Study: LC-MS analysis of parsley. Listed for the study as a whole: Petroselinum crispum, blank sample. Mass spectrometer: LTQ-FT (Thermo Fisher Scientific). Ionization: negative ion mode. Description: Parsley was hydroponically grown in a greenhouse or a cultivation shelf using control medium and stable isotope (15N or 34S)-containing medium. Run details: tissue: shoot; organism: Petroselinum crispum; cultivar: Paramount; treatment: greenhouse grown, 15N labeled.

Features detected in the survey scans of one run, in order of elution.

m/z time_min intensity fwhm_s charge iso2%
919.4186 45.14 1.4e5 12 1 -
503.1775 45.17 1.5e5 14 1 -
457.1718 45.17 1.4e5 12 1 -
589.2898 45.17 1.0e5 14 1 -
629.1725 45.24 1.2e5 14 1 -
1017.4394 45.27 1.0e5 14 1 -
431.0986 45.30 2.2e5 12 1 -
845.2140 45.30 1.9e5 18 1 9
487.1824 45.30 1.6e5 16 1 -
815.2032 45.34 5.1e5 20 1 9
781.2275 45.34 2.7e5 14 1 8
441.1980 45.34 2.5e5 14 1 -
395.1925 45.37 3.8e5 14 1 -
565.1564 45.37 2.6e5 14 1 -
1019.4551 45.37 1.0e5 16 1 17
693.1297 45.43 7.0e5 12 1 5
547.1673 45.43 2.7e5 12 1 3
501.1618 45.43 1.3e5 12 1 -
649.1413 45.43 1.2e5 14 1 -
375.1664 45.43 1.1e5 16 1 -
567.3391 45.47 1.2e5 10 1 -
761.3240 45.50 1.2e5 10 1 8
933.3240 45.50 1.0e5 10 1 -
431.1565 45.54 1.1e5 18 - -
863.3179 45.57 1.1e6 10 1 8
387.1662 45.57 9.5e5 13 1 1
433.1721 45.57 1.5e5 16 1 -
843.2551 45.64 3.4e6 13 1 8
695.1473 45.64 1.6e5 18 1 7
1275.4228 45.64 1.0e5 11 1 22
823.1929 45.68 3.9e6 16 1 8
901.2966 45.68 3.1e6 16 1 9
411.0935 45.68 2.0e6 18 - -
1313.4019 45.68 1.6e5 14 1 29
1107.2481 45.68 1.3e5 14 1 24
1255.3612 45.68 1.2e5 14 1 28
367.1036 45.73 1.9e6 18 1 1
665.1369 45.73 2.1e5 16 1 7
1135.2809 45.73 1.5e5 12 1 23
1165.2922 45.73 1.5e5 12 1 16
1077.2385 45.73 1.4e5 14 1 18
469.1350 45.76 1.2e7 16 1 1
881.2344 45.76 1.1e7 14 1 11
939.2762 45.76 9.8e6 12 1 13
1293.3407 45.76 2.1e5 12 1 28
1351.3826 45.76 1.8e5 14 1 27
887.3195 45.80 1.0e5 16 1 11
829.2781 45.84 1.1e5 14 1 10
1445.3862 45.84 1.1e5 9 1 -
1033.2801 45.87 3.0e6 11 1 13
975.2395 45.87 1.9e6 15 1 12
1051.2649 45.91 1.5e5 13 2 -
1333.3406 45.91 1.5e5 16 2 -
1362.3616 45.91 1.3e5 9 2 -
1080.2864 45.91 1.1e5 11 2 -
995.3031 46.06 1.2e6 17 1 15
863.3194 46.10 1.1e5 15 1 11
669.2403 46.10 1.0e5 22 1 -
1409.3616 46.14 4.0e5 24 2 -
1173.2935 46.14 2.2e5 26 1 -
1127.2845 46.18 2.1e6 28 1 15
1127.7881 46.18 7.3e5 28 2 -
845.2142 46.23 7.3e5 28 2 -
509.2245 46.23 1.8e5 15 1 -
563.1399 46.27 6.6e6 35 1 3
609.1455 46.27 1.6e6 34 1 4
1029.3463 46.27 1.8e5 14 1 15
465.1983 46.27 1.4e5 14 1 -
991.2719 46.41 1.0e6 14 1 14
383.1350 46.48 4.8e5 17 1 1
855.2567 46.48 4.7e5 13 1 10
1021.2821 46.59 7.1e5 13 1 16
1157.3002 46.59 2.9e5 19 1 18
593.1503 46.62 2.3e6 17 1 -
1187.3096 46.62 3.7e5 13 1 20
447.0937 46.62 1.0e5 17 1 -
639.1558 46.66 1.2e6 15 1 4
1233.3113 46.66 7.6e5 11 1 17
1041.2514 46.66 1.3e5 13 1 16
543.1723 46.70 2.1e5 14 1 -
1063.2946 46.74 1.8e5 12 1 17
593.2088 46.77 1.6e5 14 1 -
469.1354 46.80 3.8e5 19 1 2
665.1346 46.86 1.4e6 12 1 -
621.1458 46.86 5.9e5 12 1 -
843.4228 46.86 2.2e5 16 1 11
695.1464 46.89 1.5e5 15 1 7
811.1938 46.89 1.4e5 14 1 11
1259.2943 46.93 3.1e5 11 1 25
489.1981 46.97 1.4e5 17 1 -
963.2776 47.01 1.0e5 15 1 15
1187.3082 47.08 1.3e6 17 1 21
1233.3103 47.08 6.7e5 15 1 19
593.1503 47.11 4.7e6 21 1 4
1009.3193 47.15 1.7e5 17 1 -
667.1513 47.21 1.4e5 45 1 -
613.2139 47.25 1.1e5 16 1 -
479.2136 47.28 3.6e5 14 1 1
595.1667 47.28 2.1e5 12 1 6
465.1981 47.34 2.8e5 14 1 2
419.1926 47.34 2.7e5 14 1 -
911.4135 47.34 1.2e5 10 1 12
491.2136 47.37 4.0e5 18 1 -
1243.3005 47.41 1.7e5 17 1 29
1069.3416 47.41 1.5e5 12 1 16
545.1306 47.48 1.9e5 18 1 4
649.1399 47.52 4.6e6 18 1 5
605.1504 47.52 2.6e6 18 1 4
1299.2888 47.52 8.2e5 13 1 23
573.1830 47.63 1.4e5 17 1 5
577.2871 47.74 1.2e5 13 1 -
929.4240 47.77 1.0e5 32 1 9
431.0981 47.88 1.4e6 14 1 1
847.2666 47.91 2.8e5 13 1 7
863.2039 47.91 1.9e5 13 1 12
735.2137 47.91 1.6e5 13 1 6
371.1714 47.94 2.5e5 15 1 -
831.3292 47.94 1.5e5 12 1 6
415.1613 47.94 1.0e5 15 - -
681.2709 47.98 1.4e5 12 1 5
491.2139 47.98 1.0e5 15 1 -
1081.2469 48.01 1.5e5 21 1 18
467.2138 48.04 2.8e5 13 1 -
1065.3108 48.04 2.6e5 16 1 -
651.1559 48.08 1.2e6 12 1 5
607.1664 48.08 4.5e5 9 1 4
605.1503 48.12 7.4e6 50 1 -
1117.3626 48.12 1.8e5 12 1 20
975.7203 48.17 3.1e5 46 1 -
1301.7987 48.17 9.9e4 26 - -
1299.2816 48.36 1.0e7 24 1 25
976.2222 48.40 1.1e5 46 - -
1121.3007 48.48 1.3e5 24 1 23
1299.2288 48.57 4.9e5 20 - -
1299.7907 48.64 1.2e6 39 1 -
974.2146 48.68 1.3e6 44 2 -
649.1398 48.72 7.7e6 48 1 5
1179.3425 48.72 1.1e5 12 1 20
529.1934 48.77 1.9e5 14 1 -
1314.2944 48.81 3.2e5 12 2 -
1065.3104 48.81 3.0e5 28 1 15
989.2217 48.84 3.9e5 12 2 -
719.1834 48.84 1.0e5 19 1 -
1329.2962 48.88 2.5e6 14 1 22
1329.8018 48.88 3.8e5 14 1 8
1344.3059 48.92 3.2e5 14 2 -
1004.2269 48.92 2.4e5 22 2 -
1359.3030 49.00 3.6e6 45 - -
1095.3205 49.00 5.7e5 18 1 17
1359.8122 49.00 1.8e5 30 - -
831.3291 49.00 1.4e5 14 1 -
371.1716 49.00 1.4e5 18 1 -
635.1609 49.03 2.9e6 51 1 4
625.3081 49.08 2.4e5 20 1 -
1360.3074 49.21 2.5e6 45 1 15
679.1502 49.25 7.2e6 45 1 5
1359.2429 49.25 3.2e5 13 1 11
1019.2318 49.25 1.8e5 32 2 -
681.1665 49.42 3.7e5 14 1 6
637.1772 49.42 1.2e5 14 1 7
1107.2827 49.45 1.1e6 16 1 19
855.2566 49.45 4.8e5 14 1 11
681.2699 49.48 1.0e6 14 1 6
383.1350 49.48 6.9e5 18 1 -
1109.4029 49.48 2.3e5 12 1 20
1361.4232 49.48 1.8e5 14 1 37
1077.2744 49.52 1.6e5 18 1 17
491.2137 49.59 1.4e5 15 1 4
649.1405 49.69 1.1e6 59 1 6
1415.3010 49.72 3.2e5 17 1 34
1163.2756 49.82 1.2e5 15 1 19
735.1400 49.86 1.1e7 19 1 7
647.1607 49.86 2.8e6 19 1 5
1471.2904 49.86 3.6e5 14 1 33
1103.2164 49.86 3.3e5 14 2 -
587.1413 49.86 2.0e5 21 1 5
1385.2917 49.86 1.8e5 21 1 26
1060.2175 49.86 1.7e5 18 2 -
1428.2921 49.86 1.1e5 14 2 -
1471.7931 49.86 1.1e5 14 2 -
565.2145 49.91 1.8e5 16 1 4
521.2245 49.91 1.0e5 16 1 -
511.1464 49.98 1.5e5 20 1 -
663.1931 50.04 3.5e5 14 1 6
635.2562 50.04 1.1e5 17 1 -
605.1513 50.07 7.4e5 59 1 4
821.2143 50.07 1.9e5 17 1 9
493.2291 50.22 6.7e5 17 1 1
447.2238 50.22 5.0e5 19 1 1
1097.3725 50.22 1.5e5 19 1 19
467.2137 50.26 2.4e5 13 1 -
1183.3732 50.26 1.0e5 15 1 28
711.3077 50.29 4.1e5 19 1 7
691.1511 50.32 3.3e5 14 1 6
965.3307 50.39 1.0e5 15 1 13
1167.2482 50.50 2.3e5 29 1 21
269.0456 50.57 1.8e6 21 1 1
517.0989 50.57 7.3e5 23 - -
776.1516 50.57 1.4e5 14 2 -
935.2826 50.57 1.3e5 19 1 12
